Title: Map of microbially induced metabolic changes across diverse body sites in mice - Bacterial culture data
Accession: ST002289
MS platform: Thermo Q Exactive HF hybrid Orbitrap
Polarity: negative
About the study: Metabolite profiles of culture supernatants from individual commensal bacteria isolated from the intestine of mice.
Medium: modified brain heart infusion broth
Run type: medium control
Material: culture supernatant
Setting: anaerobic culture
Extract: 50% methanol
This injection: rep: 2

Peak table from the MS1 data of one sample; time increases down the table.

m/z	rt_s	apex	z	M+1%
566.748	504	2.5e4	2	62
335.132	504	2.0e4	-	-
288.119	504	1.8e4	-	-
478.676	504	1.4e4	-	-
367.070	504	1.1e4	-	-
192.928	505	4.9e4	-	-
586.282	505	3.5e4	1	26
660.308	505	3.5e4	1	33
327.166	505	3.0e4	-	-
346.054	505	2.9e4	-	-
456.208	505	2.0e4	-	-
461.187	505	4.1e4	1	22
559.268	505	2.7e4	-	-
171.006	505	2.4e4	-	-
511.322	505	2.1e4	-	-
318.129	505	2.1e4	-	-
389.221	505	1.2e4	-	-
357.249	506	1.0e5	1	20
366.213	506	9.7e4	1	16
746.352	506	9.4e4	1	39
550.213	506	9.3e4	1	24
332.145	506	6.9e4	-	-
301.129	506	3.9e4	-	-
276.119	506	3.5e4	1	12
210.087	507	7.7e4	-	-
203.066	507	7.6e4	1	5
403.181	507	6.4e4	1	18
503.159	507	3.2e4	1	25
676.303	507	2.4e4	-	-
419.176	507	1.2e4	-	-
296.085	507	1.1e4	-	-
248.096	507	1.1e4	-	-
464.122	508	6.5e4	-	-
260.087	508	6.0e4	-	-
432.184	508	4.3e4	-	-
365.194	508	4.1e4	-	-
722.297	508	3.4e4	-	-
435.234	508	2.3e4	-	-
488.197	508	2.2e4	1	25
594.250	508	1.8e4	-	-
